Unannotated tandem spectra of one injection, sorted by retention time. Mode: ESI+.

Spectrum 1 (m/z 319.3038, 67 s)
102.8988, 51; 131.0864, 48; 137.9193, 36; 145.9601, 40; 147.9502, 40; 154.0237, 38; 162.9719, 999; 163.9768, 88; 164.9702, 63; 176.8986, 58; 180.9364, 35; 180.9833, 274; 181.9818, 53; 182.9441, 36; 182.9766, 38; 198.9974, 45; 223.9631, 40; 240.9865, 664; 241.9870, 60; 242.9825, 51; 246.9113, 37; 257.9734, 47; 258.9960, 147; 281.1516, 44; 297.9625, 39

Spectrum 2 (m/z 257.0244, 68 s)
102.9311, 49; 113.0507, 49; 117.0913, 72; 132.9612, 100; 134.9548, 569; 135.9237, 54; 135.9549, 51; 141.0543, 53; 145.1246, 56; 146.1741, 57; 149.9430, 53; 152.9649, 96; 162.9476, 63; 162.9687, 63; 166.9404, 50; 177.9508, 53; 178.9443, 999; 179.9384, 94; 179.9636, 60; 180.9411, 85; 180.9801, 69; 187.1097, 55; 194.9200, 60; 196.9546, 264; 212.9521, 49; 212.9869, 55; 215.2056, 60; 216.0735, 58; 218.0936, 57; 219.0026, 51; 221.0067, 49; 229.1205, 50; 229.9525, 53; 236.8902, 49; 236.9534, 77; 255.0698, 51

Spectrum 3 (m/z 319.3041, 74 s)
113.0676, 44; 121.1000, 55; 130.9314, 40; 134.9487, 37; 134.9811, 46; 149.9635, 38; 162.9727, 999; 163.9731, 51; 164.9672, 34; 165.9904, 35; 166.9584, 42; 180.1769, 43; 180.9847, 170; 183.9817, 47; 187.1451, 42; 198.9944, 66; 201.0884, 56; 205.0470, 37; 209.9773, 53; 212.9462, 48; 238.8882, 56; 238.9747, 43; 240.9877, 451; 241.9858, 92; 242.9801, 148; 243.9729, 58; 258.9963, 71; 281.8392, 35; 291.1995, 42

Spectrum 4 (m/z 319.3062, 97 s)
140.9146, 52; 152.9828, 44; 162.9730, 999; 163.9763, 51; 164.9636, 48; 165.9542, 54; 172.0957, 53; 179.9735, 53; 180.9824, 270; 181.9974, 59; 186.1306, 64; 197.0786, 51; 239.0322, 45; 240.9846, 798; 241.0169, 48; 241.9855, 52; 242.9803, 36; 243.9645, 50; 258.9993, 56; 260.9889, 58

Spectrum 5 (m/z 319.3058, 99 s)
49.9424, 70; 77.8715, 52; 118.9806, 49; 122.9594, 56; 140.9642, 70; 140.9973, 52; 157.9850, 52; 161.9490, 59; 162.9723, 999; 163.9703, 130; 164.9662, 159; 170.9699, 59; 180.9816, 245; 181.0190, 74; 184.9760, 48; 193.0516, 55; 199.0025, 64; 225.1613, 63; 239.0508, 59; 240.9859, 892; 242.9802, 157; 243.9802, 51; 255.0820, 74; 258.9998, 67; 260.0015, 44; 300.0741, 59

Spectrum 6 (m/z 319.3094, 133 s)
118.9443, 28; 121.0609, 30; 133.0992, 32; 139.1232, 30; 147.9528, 37; 162.9715, 601; 163.9719, 110; 164.9661, 38; 178.9423, 26; 180.9816, 210; 182.9805, 47; 191.8400, 38; 192.9633, 29; 198.9886, 25; 209.9800, 35; 218.9846, 32; 221.0833, 35; 226.9655, 32; 240.9065, 32; 240.9851, 999; 241.9832, 28; 242.9812, 57; 243.9894, 24; 244.9135, 27; 249.9183, 47; 249.9844, 30; 254.1895, 28; 259.0219, 37; 261.0692, 26; 286.8042, 30; 292.9568, 34; 295.0654, 26; 301.2364, 32; 306.2442, 28; 317.1700, 30; 317.2214, 45

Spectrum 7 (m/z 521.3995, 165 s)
177.0565, 571; 177.1164, 857; 183.9537, 634; 208.1203, 571; 221.1354, 745; 225.1095, 571; 226.0090, 555; 237.1458, 555; 261.1033, 618; 265.1445, 793; 265.1704, 777; 275.0599, 825; 277.1330, 555; 290.0302, 634; 293.0984, 602; 293.1665, 634; 304.1152, 587; 321.1295, 618; 332.0532, 841; 355.0542, 793; 382.1440, 825; 397.1878, 666; 405.1911, 698; 431.3892, 714; 441.2914, 999; 442.0681, 571; 453.4833, 698; 478.2461, 634; 485.5016, 555; 489.4734, 666; 494.8813, 618; 503.3058, 650

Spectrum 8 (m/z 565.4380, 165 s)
90.9711, 379; 95.0275, 345; 133.0852, 999; 150.9514, 327; 164.9862, 362; 190.9772, 327; 221.1323, 422; 229.0645, 431; 235.1062, 396; 251.0957, 388; 253.1074, 405; 254.1469, 362; 258.1150, 370; 287.0993, 405; 303.1857, 302; 319.1487, 345; 322.0955, 362; 339.0186, 448; 400.1277, 448; 410.9552, 431; 415.4897, 310; 435.9846, 370; 448.8422, 379; 453.2204, 491; 466.1258, 370; 471.1011, 379; 472.4626, 353; 485.9619, 362; 497.0969, 431; 506.0769, 345; 545.4977, 319; 547.3294, 362; 548.3318, 405

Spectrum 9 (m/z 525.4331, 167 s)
145.0929, 606; 174.9471, 575; 212.0862, 621; 213.1133, 591; 225.0168, 545; 234.0882, 999; 235.9827, 575; 239.0734, 545; 261.0871, 712; 269.0927, 681; 270.1317, 606; 277.0965, 545; 281.1190, 742; 293.1255, 681; 296.9948, 575; 299.1420, 787; 313.1939, 545; 315.0632, 606; 329.7039, 575; 331.0422, 666; 332.8658, 575; 342.0813, 772; 347.1420, 545; 350.1442, 848; 353.6531, 832; 356.0183, 772; 370.8657, 772; 371.1225, 757; 381.1448, 742; 411.0304, 606; 437.3029, 545; 447.0565, 591; 449.2091, 787; 480.0493, 545; 496.1657, 545; 523.2308, 802

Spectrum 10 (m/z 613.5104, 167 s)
273.0503, 372; 275.1291, 313; 277.0648, 533; 281.1391, 313; 292.0499, 491; 349.1990, 313; 353.1555, 296; 417.1870, 296; 421.1918, 389; 455.5407, 364; 490.0942, 389; 528.0302, 322; 551.0099, 322; 551.2528, 305; 557.5452, 516; 566.5416, 406; 609.2932, 322; 610.3109, 999; 611.3120, 847

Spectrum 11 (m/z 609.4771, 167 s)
101.0020, 836; 210.0452, 708; 257.1504, 909; 265.0991, 726; 273.0667, 654; 279.1174, 745; 283.1111, 654; 289.0413, 745; 307.1730, 654; 359.1302, 745; 383.9899, 854; 408.2047, 726; 454.0385, 763; 454.9930, 999; 470.1472, 672; 502.5824, 690; 536.6801, 854; 574.0832, 872; 589.1808, 799; 591.3370, 690; 591.3857, 708; 592.3533, 491; 607.2913, 763

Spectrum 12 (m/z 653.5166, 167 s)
117.0889, 569; 221.1417, 676; 223.0808, 707; 236.1692, 692; 253.1075, 799; 274.0871, 753; 275.0916, 615; 280.0657, 799; 285.0899, 538; 295.0809, 753; 305.0145, 600; 321.2426, 615; 351.1353, 630; 355.1440, 553; 356.9125, 630; 367.0739, 676; 367.1044, 692; 372.0469, 692; 395.0965, 768; 421.1020, 676; 435.1334, 645; 446.0978, 753; 473.4667, 584; 511.5351, 753; 515.2322, 553; 519.4959, 999; 537.9440, 584; 573.8401, 553; 575.9919, 584; 581.6795, 768; 586.4935, 692; 608.9346, 538

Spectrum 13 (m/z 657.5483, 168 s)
133.0641, 248; 191.0599, 236; 201.0788, 260; 213.1309, 223; 221.1532, 273; 221.9263, 291; 242.0742, 285; 253.8363, 298; 256.9081, 260; 273.0604, 323; 287.1164, 223; 297.1288, 279; 298.9426, 242; 301.1348, 223; 307.1140, 223; 307.1628, 279; 311.0953, 229; 319.1170, 273; 321.6994, 298; 325.1518, 260; 333.0730, 248; 337.0287, 242; 337.1565, 248; 348.1737, 329; 361.1281, 236; 387.1552, 223; 395.2035, 310; 401.0999, 229; 415.2224, 273; 419.1160, 323; 450.8853, 223; 562.0984, 242; 609.2640, 366; 654.3376, 372; 655.3432, 999; 655.8381, 285

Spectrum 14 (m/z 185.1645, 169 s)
96.0858, 494; 108.0525, 535; 108.1146, 525; 109.0612, 474; 114.0378, 565; 116.0020, 585; 123.0764, 525; 126.0122, 545; 128.0126, 474; 134.9184, 979; 134.9738, 827; 135.9790, 494; 136.0324, 525; 138.0654, 474; 139.1145, 595; 140.0323, 494; 141.0161, 515; 142.9613, 484; 144.0546, 484; 144.9857, 696; 145.9819, 494; 146.9831, 484; 147.0096, 484; 148.9680, 545; 151.0703, 999; 152.0316, 494; 152.0562, 585; 153.0618, 565; 154.0478, 666; 162.9758, 545; 166.0488, 474; 168.9796, 494; 169.0831, 888; 173.0547, 565; 177.9978, 515; 183.1001, 868

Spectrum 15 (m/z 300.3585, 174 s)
56.9978, 482; 57.9891, 473; 95.0570, 456; 140.1447, 719; 141.1488, 508; 148.9902, 473; 151.0399, 517; 152.0492, 438; 162.9693, 552; 171.1287, 385; 185.1221, 517; 191.1512, 500; 195.0969, 999; 198.0686, 447; 201.0878, 429; 205.1233, 412; 208.1755, 456; 217.1182, 385; 221.0651, 394; 221.1508, 394; 222.0899, 464; 223.0897, 420; 223.9397, 719; 229.1165, 464; 245.1123, 429; 249.0974, 447; 252.2037, 473; 257.2524, 394; 258.9090, 403; 259.1175, 464; 272.0887, 420; 275.2555, 491; 285.1850, 438; 289.0863, 464; 291.0621, 403; 298.1354, 464

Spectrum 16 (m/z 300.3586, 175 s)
95.0841, 314; 102.0871, 314; 105.0713, 339; 125.0960, 314; 140.1414, 512; 151.0776, 410; 160.0527, 333; 165.0531, 346; 167.0686, 358; 171.1260, 435; 179.1054, 327; 195.0722, 352; 195.0996, 999; 197.0700, 314; 209.0951, 404; 210.1006, 423; 211.0641, 544; 217.0243, 320; 221.0797, 474; 221.1142, 807; 222.0987, 358; 223.0965, 717; 225.0115, 602; 225.1070, 608; 235.1038, 384; 257.0172, 320; 259.0917, 397; 259.1384, 455; 263.2369, 314; 263.7331, 339; 264.1481, 423; 265.1402, 320; 266.0435, 339; 269.1163, 346; 275.0796, 544; 283.1541, 333

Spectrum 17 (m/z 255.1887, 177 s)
101.0018, 127; 111.0437, 64; 111.0834, 87; 128.0400, 68; 137.0955, 76; 146.1067, 73; 150.0536, 76; 151.0229, 64; 165.0533, 62; 167.0431, 61; 168.0425, 64; 173.0631, 63; 175.0576, 72; 176.0519, 125; 178.9474, 77; 179.1026, 999; 180.1086, 93; 184.8244, 67; 185.0526, 150; 191.1127, 61; 191.1457, 63; 192.1428, 68; 196.9549, 101; 197.0618, 63; 197.1176, 61; 215.0996, 141; 216.1050, 61; 218.0018, 70; 219.1029, 62; 224.0605, 67; 224.1098, 70; 237.1068, 105; 237.1497, 64; 239.0246, 72; 239.0935, 94; 253.1475, 116

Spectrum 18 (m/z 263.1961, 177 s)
95.0493, 291; 98.9887, 270; 105.0662, 270; 120.0535, 254; 121.0980, 319; 123.0062, 248; 134.9766, 291; 135.0459, 356; 139.0057, 265; 143.0870, 265; 146.0514, 275; 152.0345, 400; 154.0507, 275; 154.9981, 243; 160.0856, 265; 163.0729, 319; 163.0932, 248; 163.1135, 265; 167.0027, 259; 181.0457, 254; 185.1149, 291; 186.9569, 265; 188.0468, 259; 195.0689, 507; 200.9779, 275; 207.0717, 383; 207.0974, 254; 211.0686, 265; 215.0444, 243; 217.0786, 345; 219.1079, 507; 221.1123, 243; 227.0580, 270; 229.1227, 259; 245.1560, 265; 261.1248, 999

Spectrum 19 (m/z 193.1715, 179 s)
48.9733, 422; 70.0890, 455; 82.1111, 357; 89.0309, 414; 92.0585, 390; 97.0992, 430; 106.0681, 463; 107.0852, 357; 112.0314, 390; 116.0646, 365; 121.0280, 503; 121.0619, 382; 122.9776, 439; 133.0991, 593; 134.9767, 999; 135.0461, 625; 137.0584, 633; 138.0012, 439; 149.0223, 471; 149.0921, 406; 152.0224, 414; 154.0248, 365; 154.0535, 398; 154.1225, 365; 154.9611, 374; 161.0566, 511; 163.0044, 357; 163.0290, 430; 166.9933, 552; 170.0581, 430; 174.0988, 447; 175.0834, 666; 177.0557, 382; 180.0646, 390; 185.0573, 357

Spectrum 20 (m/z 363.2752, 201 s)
109.0616, 71; 111.1168, 74; 113.0571, 67; 115.0569, 91; 135.0828, 81; 162.1009, 78; 163.1102, 123; 165.1271, 145; 169.0421, 64; 173.1048, 67; 181.1209, 999; 182.1233, 210; 192.9352, 67; 215.1434, 75; 219.1401, 75; 221.1144, 111; 223.0219, 71; 229.1586, 65; 251.1366, 71; 256.0068, 88; 256.0913, 65; 261.1494, 68; 262.1371, 97; 279.0883, 68; 282.9956, 92; 283.1453, 67; 286.3160, 135; 288.1346, 72; 289.1876, 71; 293.1059, 67; 304.1957, 65; 327.1624, 78; 343.1614, 77; 361.1009, 65; 361.1609, 172; 361.2484, 95

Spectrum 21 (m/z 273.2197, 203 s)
100.0745, 319; 105.0681, 442; 125.0960, 306; 130.0494, 510; 136.9975, 401; 139.0032, 306; 148.1097, 313; 149.1091, 353; 153.1134, 306; 161.1067, 306; 182.0778, 360; 188.0493, 380; 190.0713, 367; 191.1510, 353; 193.0015, 333; 193.0817, 326; 193.1192, 326; 194.1255, 367; 194.9884, 673; 195.0971, 489; 197.0524, 360; 203.1387, 476; 210.1178, 360; 211.1402, 408; 216.0550, 367; 217.0858, 387; 225.1010, 313; 226.1711, 394; 229.0852, 374; 233.0457, 333; 233.1186, 333; 240.1189, 374; 243.0484, 319; 244.0665, 347; 269.1096, 313; 271.1885, 999

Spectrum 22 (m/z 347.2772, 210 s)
93.0709, 239; 110.9703, 258; 123.0168, 253; 128.9803, 230; 135.0442, 230; 143.0865, 267; 148.0465, 263; 161.0898, 328; 162.0626, 258; 162.0986, 225; 167.0709, 249; 179.1438, 267; 184.0701, 249; 185.1162, 258; 187.1087, 413; 189.1311, 239; 197.0640, 244; 197.1310, 239; 221.1100, 521; 221.1621, 239; 222.1141, 455; 225.0707, 235; 231.0901, 267; 233.1528, 235; 243.1405, 249; 261.0680, 305; 265.1418, 235; 271.1260, 328; 280.7024, 258; 291.2278, 235; 306.1279, 235; 307.0880, 249; 310.1285, 263; 317.1567, 263; 329.1761, 272; 345.1645, 999

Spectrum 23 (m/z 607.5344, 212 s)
125.0557, 714; 135.0825, 714; 159.0069, 768; 164.0700, 964; 165.0170, 696; 185.0512, 874; 223.1315, 714; 225.0260, 821; 225.1484, 910; 231.0296, 714; 235.1369, 821; 245.0743, 732; 249.1062, 785; 255.1824, 749; 271.1312, 768; 287.0557, 964; 292.1352, 821; 297.3552, 892; 299.2007, 749; 306.1140, 785; 311.1725, 999; 327.1942, 732; 330.1777, 785; 343.1607, 749; 345.1209, 768; 374.3614, 892; 381.2383, 803; 403.0790, 946; 418.1918, 874; 431.2034, 785; 437.2242, 732; 464.2550, 714; 563.2502, 964; 566.6462, 768; 589.3116, 696; 605.2420, 999

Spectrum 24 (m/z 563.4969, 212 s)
109.0622, 604; 121.0976, 472; 145.1002, 527; 147.0790, 494; 149.0892, 483; 165.1324, 505; 169.0314, 582; 173.0887, 450; 191.1452, 483; 196.1014, 505; 203.1411, 461; 206.0872, 527; 211.0559, 505; 237.1459, 626; 247.1377, 582; 262.0206, 483; 262.1494, 483; 265.1446, 472; 269.0961, 461; 271.1284, 999; 283.1113, 549; 306.0896, 450; 342.1404, 461; 365.1588, 450; 366.0684, 461; 387.0808, 538; 393.1926, 549; 408.6876, 516; 409.1460, 472; 469.2074, 450; 471.1880, 527; 499.2070, 527; 522.2894, 461; 529.2476, 494; 544.2628, 593; 560.4155, 505

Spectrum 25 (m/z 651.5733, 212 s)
111.0411, 394; 124.9956, 412; 133.0999, 754; 155.0595, 386; 165.1218, 386; 186.1030, 421; 188.1118, 368; 214.1314, 377; 233.1452, 500; 234.0881, 464; 241.1463, 368; 271.1303, 999; 273.1492, 421; 275.1722, 447; 281.0092, 386; 299.1658, 394; 327.2626, 386; 361.2000, 438; 363.1882, 447; 374.1689, 386; 383.9473, 386; 390.1995, 421; 399.2568, 368; 411.2178, 403; 431.2075, 368; 451.1178, 517; 464.1821, 386; 473.2216, 429; 479.1563, 394; 500.0121, 482; 508.3002, 377; 511.0540, 377; 603.1155, 368; 631.3925, 377; 632.9485, 377; 649.3661, 614

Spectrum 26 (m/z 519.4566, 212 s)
128.0599, 624; 131.0837, 524; 133.0986, 524; 157.0432, 537; 157.1105, 587; 172.1397, 524; 181.1215, 575; 183.1154, 562; 187.0679, 624; 207.1359, 587; 221.1118, 512; 229.0828, 575; 231.1415, 599; 232.9299, 524; 237.0908, 587; 263.0588, 587; 271.1664, 500; 299.1829, 999; 307.1628, 612; 320.0989, 500; 321.1572, 549; 325.1636, 575; 327.1834, 524; 347.2053, 512; 357.0707, 662; 357.2286, 575; 389.6572, 537; 409.9598, 699; 415.0035, 712; 440.2000, 512; 457.2713, 512; 481.2581, 562; 492.1540, 575; 498.4959, 524; 517.2750, 774; 517.3215, 737

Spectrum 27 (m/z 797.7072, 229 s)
138.9656, 473; 139.0102, 419; 155.0672, 419; 165.0556, 612; 187.1635, 462; 218.0896, 419; 226.9438, 419; 265.1451, 440; 287.0663, 494; 292.0098, 440; 292.0846, 548; 318.9470, 451; 353.1750, 612; 369.1326, 419; 389.1788, 526; 389.2272, 473; 397.0260, 451; 401.1962, 419; 403.2475, 709; 405.2319, 741; 407.1690, 515; 409.1729, 719; 417.1229, 462; 432.2129, 515; 438.1949, 558; 449.1680, 612; 459.2315, 440; 504.8255, 548; 543.2706, 999; 567.2346, 515; 593.0720, 462; 598.0447, 462; 609.4222, 429; 645.4513, 462; 766.2929, 558; 795.3618, 548

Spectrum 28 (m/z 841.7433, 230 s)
117.0677, 666; 137.0977, 869; 137.1419, 833; 145.0956, 943; 164.0805, 999; 187.1471, 906; 191.1400, 888; 293.0342, 814; 299.0567, 777; 313.1735, 740; 329.2063, 703; 332.9537, 851; 401.1563, 666; 438.1877, 759; 471.2578, 796; 505.2280, 666; 526.8386, 925; 592.9315, 740; 701.3900, 888; 714.1909, 684; 736.5280, 721; 780.9543, 740; 831.8619, 759

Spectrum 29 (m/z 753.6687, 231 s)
143.0914, 347; 163.0217, 322; 177.0541, 339; 186.1520, 364; 210.1869, 364; 213.9890, 440; 233.0668, 364; 233.1519, 508; 235.1341, 339; 247.1599, 364; 252.0990, 398; 261.0811, 322; 341.1587, 330; 349.1625, 466; 361.1625, 491; 389.1628, 381; 391.2029, 389; 401.1561, 398; 423.1920, 330; 437.1952, 999; 437.2690, 364; 447.2341, 449; 449.1677, 339; 476.2080, 339; 494.1784, 457; 502.2131, 398; 504.0074, 330; 519.8370, 356; 558.9990, 415; 605.2339, 330; 668.1800, 423; 675.0129, 398; 699.3306, 364; 711.5712, 339; 749.5455, 389; 751.3008, 356

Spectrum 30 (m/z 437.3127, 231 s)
123.0788, 477; 127.0621, 477; 136.0790, 590; 148.0854, 443; 155.0870, 477; 158.0749, 488; 167.1071, 568; 177.0911, 454; 190.0931, 454; 203.1385, 443; 208.1407, 477; 221.1510, 534; 259.1171, 477; 262.1175, 522; 267.0861, 488; 279.9330, 590; 290.1153, 738; 300.1139, 568; 301.0868, 568; 303.1517, 727; 314.9083, 624; 317.0802, 500; 327.6590, 500; 331.1695, 466; 352.1136, 500; 357.9289, 602; 361.1555, 999; 361.6505, 454; 369.2242, 454; 371.1538, 454; 403.8309, 454; 409.6661, 681; 421.2293, 454; 423.2575, 488; 434.6859, 477; 435.2023, 488

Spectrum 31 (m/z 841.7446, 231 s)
183.0590, 410; 190.0547, 339; 225.0859, 375; 237.0757, 384; 251.0859, 402; 270.8784, 535; 312.8811, 366; 354.1254, 312; 370.2266, 312; 373.1884, 321; 377.1738, 366; 414.8255, 357; 437.1924, 999; 438.1974, 687; 445.1786, 348; 447.1814, 437; 457.1824, 437; 465.1692, 402; 477.2769, 437; 495.2007, 366; 499.1656, 312; 519.1522, 437; 616.7733, 375; 623.0853, 339; 693.7322, 339; 701.3369, 419; 764.4042, 392; 839.4719, 437

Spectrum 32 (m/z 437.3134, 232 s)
65.0854, 307; 95.0491, 267; 133.9149, 301; 135.1150, 238; 137.0556, 233; 139.0735, 244; 167.0685, 255; 175.1607, 346; 178.0245, 261; 185.1299, 227; 185.1515, 636; 202.8011, 216; 208.1522, 312; 209.1467, 233; 213.9802, 307; 234.1465, 216; 237.0542, 284; 249.1441, 250; 266.1308, 261; 274.1172, 255; 283.1216, 233; 297.1836, 244; 311.0464, 244; 317.1546, 238; 325.2070, 221; 327.1585, 290; 329.1086, 250; 341.0778, 290; 341.1881, 255; 343.8470, 295; 344.0795, 221; 352.1621, 335; 360.1610, 244; 361.1566, 999; 395.2475, 250; 435.2338, 397

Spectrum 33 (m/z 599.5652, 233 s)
124.1207, 41; 133.0843, 78; 134.0831, 49; 158.0574, 45; 165.1322, 41; 176.0784, 43; 177.1108, 54; 179.9786, 43; 184.9485, 45; 185.1524, 999; 186.0869, 42; 186.1557, 146; 187.1542, 57; 191.1371, 62; 195.0553, 43; 222.1578, 41; 229.1764, 43; 235.0975, 42; 237.0971, 54; 243.7648, 41; 283.0245, 47; 317.2244, 73; 357.1650, 52; 393.1653, 45; 401.1931, 45; 404.2188, 49; 406.2859, 48; 421.3845, 44; 489.1703, 43; 522.2762, 43; 523.1406, 46; 523.2635, 45; 528.4976, 43; 530.5032, 56; 538.3604, 46; 597.3308, 50

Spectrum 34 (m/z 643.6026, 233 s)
68.0120, 53; 133.0834, 100; 141.1273, 54; 165.1250, 53; 173.0523, 48; 177.1134, 77; 179.1280, 48; 185.1515, 999; 185.9105, 53; 186.1550, 122; 187.1547, 50; 222.1459, 53; 229.1832, 56; 230.1595, 50; 241.1682, 54; 255.0459, 48; 259.1267, 56; 265.1611, 51; 270.0896, 54; 309.1747, 54; 317.2318, 65; 318.2387, 49; 343.0136, 54; 361.2703, 53; 381.1920, 49; 393.1930, 48; 405.2831, 53; 471.1582, 49; 503.0741, 48; 510.1327, 60; 521.2626, 48; 529.1794, 60; 577.3611, 73; 577.4504, 67; 641.1911, 56; 641.3652, 49

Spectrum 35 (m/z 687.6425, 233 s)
134.0923, 86; 149.1285, 69; 155.1167, 78; 165.0529, 74; 172.9790, 65; 177.1089, 63; 178.1174, 74; 185.1515, 999; 186.1555, 250; 187.1552, 69; 198.1019, 74; 226.9646, 66; 235.1280, 66; 253.1491, 108; 274.2061, 80; 317.2255, 69; 347.1877, 63; 365.2012, 69; 371.1768, 74; 431.1377, 65; 437.1921, 458; 438.1978, 106; 454.7816, 69; 458.3574, 66; 481.1843, 65; 494.3465, 69; 516.1912, 68; 555.3681, 72; 591.7106, 69; 594.7641, 78; 612.3433, 68; 621.3845, 89; 625.3375, 66; 626.9756, 80; 643.3596, 65; 684.3701, 94

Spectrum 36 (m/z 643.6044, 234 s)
133.0897, 75; 141.1327, 65; 149.0558, 82; 151.0741, 63; 151.1084, 59; 167.1330, 59; 177.1138, 75; 185.1508, 999; 186.1546, 163; 203.0849, 78; 221.1374, 62; 224.0871, 71; 228.9505, 59; 257.1576, 68; 265.1635, 75; 283.1219, 69; 305.1162, 57; 307.2053, 59; 313.1737, 57; 319.1889, 62; 323.2045, 63; 360.0444, 63; 361.2045, 75; 400.1210, 71; 425.2171, 66; 436.7675, 79; 437.1944, 135; 437.2542, 57; 441.8935, 62; 442.2073, 77; 453.1371, 82; 510.1289, 63; 525.1868, 72; 531.2604, 66; 578.3538, 82; 627.2904, 62

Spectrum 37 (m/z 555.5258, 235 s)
58.0300, 45; 109.0667, 46; 109.0958, 40; 133.0840, 69; 163.0755, 41; 173.0737, 47; 175.0321, 56; 177.1087, 118; 178.1206, 44; 178.2109, 49; 185.1526, 999; 186.1548, 173; 201.0880, 41; 207.1377, 41; 215.0883, 41; 221.1097, 44; 229.1779, 74; 249.1417, 46; 253.1403, 50; 263.1340, 41; 265.1664, 40; 275.2062, 49; 289.1272, 54; 309.0991, 41; 317.2365, 97; 319.1431, 42; 319.2320, 43; 327.0370, 43; 347.1756, 94; 354.2237, 42; 360.0865, 44; 372.1484, 61; 477.2260, 41; 535.3050, 45; 553.2412, 55; 553.2997, 44

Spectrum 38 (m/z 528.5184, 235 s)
135.0784, 83; 155.0849, 76; 175.1375, 71; 185.1528, 999; 186.1544, 214; 187.1523, 86; 189.1674, 76; 192.1431, 83; 196.1245, 79; 208.9948, 72; 226.9543, 74; 231.1333, 74; 249.0788, 83; 249.1479, 67; 259.1146, 89; 264.1326, 72; 273.1995, 71; 279.0755, 72; 286.1102, 76; 287.1276, 81; 289.1881, 74; 300.8701, 86; 305.1445, 69; 307.1291, 71; 331.1306, 71; 359.2049, 72; 399.6680, 83; 418.9261, 77; 441.1708, 71; 453.1943, 72; 473.2104, 76; 511.3514, 264; 512.3586, 115; 512.4379, 69; 523.1057, 81; 526.2803, 135

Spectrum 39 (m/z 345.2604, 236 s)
89.0216, 415; 116.0412, 326; 127.1120, 544; 136.0447, 550; 137.0632, 360; 139.0388, 415; 140.9861, 360; 146.9428, 319; 163.1113, 347; 165.1318, 333; 166.1240, 353; 171.0720, 333; 175.1061, 374; 176.9833, 313; 199.0477, 360; 199.1123, 306; 202.1648, 367; 203.0968, 313; 208.0583, 401; 227.0315, 306; 237.0858, 313; 243.1107, 306; 247.1108, 340; 248.0658, 415; 256.1127, 374; 256.9987, 367; 257.1519, 319; 263.1602, 313; 266.0872, 999; 269.1530, 381; 275.0948, 659; 296.1535, 333; 299.1644, 319; 315.1497, 313; 327.1958, 496; 340.1574, 333

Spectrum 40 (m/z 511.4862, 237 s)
53.0312, 62; 134.0306, 62; 135.1040, 65; 146.1022, 62; 149.0586, 59; 159.0754, 67; 165.1252, 64; 169.0503, 65; 174.0570, 67; 177.1167, 64; 177.1475, 76; 178.0703, 62; 178.1659, 64; 180.9818, 74; 185.1513, 999; 185.1857, 58; 187.1066, 79; 187.1587, 64; 212.0005, 76; 214.1674, 65; 221.1124, 70; 225.0748, 76; 246.0890, 64; 247.0983, 64; 259.1117, 71; 263.1311, 70; 269.1870, 68; 303.1412, 61; 331.1201, 89; 353.2099, 74; 355.1011, 59; 410.6793, 70; 411.6921, 65; 417.2259, 68; 437.1913, 61; 437.2388, 64

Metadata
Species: Cyanobacteria
MS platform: maXis
Preparation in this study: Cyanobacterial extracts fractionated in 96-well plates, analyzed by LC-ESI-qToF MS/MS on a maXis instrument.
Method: LC-ESI-qToF MS/MS, maXis
Dataset: Cyanobacteria
